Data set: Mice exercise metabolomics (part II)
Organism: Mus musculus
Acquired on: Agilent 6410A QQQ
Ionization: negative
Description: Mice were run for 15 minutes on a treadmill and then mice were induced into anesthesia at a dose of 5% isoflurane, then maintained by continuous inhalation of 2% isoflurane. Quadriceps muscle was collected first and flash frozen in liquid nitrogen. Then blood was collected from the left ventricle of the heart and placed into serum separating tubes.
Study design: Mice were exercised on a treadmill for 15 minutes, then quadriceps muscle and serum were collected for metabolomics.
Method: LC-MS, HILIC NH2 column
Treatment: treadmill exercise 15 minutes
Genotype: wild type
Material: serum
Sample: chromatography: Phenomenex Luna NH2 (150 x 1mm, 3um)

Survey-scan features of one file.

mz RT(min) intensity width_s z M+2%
263.058 5.52 1.1e3 7 - -
315.255 5.54 3.2e3 28 - -
404.104 5.54 1.5e3 16 - -
136.893 5.54 9.9e2 64 - -
195.811 5.55 1.9e3 45 - -
213.964 5.55 1.7e3 14 - -
417.074 5.55 1.4e3 48 - -
177.045 5.55 9.5e2 9 - -
173.118 5.55 8.4e2 9 - -
294.072 5.57 1.8e3 45 - -
435.046 5.57 1.5e3 38 - -
208.072 5.59 1.8e3 113 - -
345.091 5.59 1.5e3 41 - -
481.122 5.60 1.9e3 15 - -
229.146 5.60 1.6e3 24 - -
180.991 5.60 1.1e3 64 - -
444.973 5.60 8.1e2 145 - -
351.229 5.62 2.2e3 23 1 -
890.590 5.62 1.2e3 31 - -
1181.744 5.62 1.1e3 55 - -
910.553 5.64 1.7e3 25 - -
906.529 5.65 1.5e3 23 1 -
437.043 5.65 1.2e3 15 - -
154.948 5.65 1.1e3 64 - -
888.576 5.67 2.9e3 25 1 -
908.538 5.67 2.1e3 17 - -
221.069 5.67 2.0e3 50 - -
197.810 5.67 1.9e3 18 - -
325.020 5.67 1.1e3 36 - -
149.047 5.67 1.0e3 32 - -
353.228 5.69 1.0e3 10 - -
806.992 5.69 8.2e2 39 - -
239.073 5.69 8.1e2 15 - -
1179.738 5.70 3.8e3 57 - -
217.121 5.70 1.1e3 23 - -
451.017 5.70 9.0e2 20 - -
248.044 5.72 2.0e3 35 - -
594.963 5.72 1.0e3 66 - -
185.029 5.74 1.1e3 20 - -
1180.740 5.75 2.6e3 56 - -
130.992 5.75 1.4e3 10 - -
208.936 5.77 1.3e3 35 - -
345.089 5.77 9.8e2 16 - -
330.980 5.77 9.7e2 67 - -
380.980 5.77 8.3e2 19 - -
862.560 5.79 3.9e3 23 1 -
864.575 5.79 2.0e3 30 1 -
339.035 5.79 1.4e3 35 - -
256.239 5.79 1.3e3 8 - -
858.524 5.79 1.1e3 11 - -
870.623 5.80 3.0e3 24 - -
199.009 5.80 1.9e3 15 - -
197.808 5.80 1.8e3 52 - -
280.988 5.80 1.1e3 29 - -
380.975 5.80 9.9e2 53 - -
180.036 5.82 2.4e3 22 - -
988.584 5.82 1.4e3 38 - -
866.588 5.82 1.3e3 25 - -
263.055 5.82 1.3e3 15 - -
868.602 5.82 1.2e3 29 - -
171.010 5.82 1.1e3 24 - -
305.068 5.82 1.0e3 78 - -
305.073 5.85 8.8e2 8 - -
173.115 5.87 1.6e3 20 - -
858.619 5.87 1.3e3 17 - -
871.627 5.89 1.6e3 27 - -
263.059 5.92 1.0e3 8 - -
860.546 5.94 2.7e3 23 1 -
124.994 5.94 2.0e3 28 - -
212.004 5.95 3.3e3 12 - -
136.035 5.95 3.1e3 35 - -
494.972 5.97 8.2e2 61 - -
914.471 5.99 1.2e3 31 - -
116.076 5.99 1.1e3 10 - -
858.528 6.00 2.5e3 26 - -
987.581 6.00 2.1e3 49 - -
872.487 6.00 1.1e3 28 1 -
908.469 6.02 1.5e3 23 - -
221.079 6.02 1.3e3 12 - -
855.501 6.04 2.4e3 26 - -
417.256 6.04 1.0e3 24 - -
859.528 6.05 1.1e3 31 - -
895.495 6.07 1.6e3 31 - -
748.503 6.07 1.3e3 22 1 -
316.118 6.07 8.3e2 9 - -
271.085 6.09 1.0e3 12 - -
842.590 6.10 2.6e3 31 - -
256.236 6.10 1.5e3 14 - -
185.155 6.10 8.2e2 24 - -
131.059 6.12 1.4e3 22 - -
215.129 6.12 1.1e3 14 - -
747.498 6.14 2.8e3 25 - -
208.071 6.14 1.7e3 6 - -
841.565 6.14 9.4e2 5 - -
896.503 6.14 8.7e2 29 1 -
908.460 6.15 1.6e3 13 - -
235.181 6.15 1.6e3 10 - -
843.595 6.15 1.5e3 32 - -
171.012 6.15 9.7e2 18 - -
894.492 6.17 3.1e3 33 - -
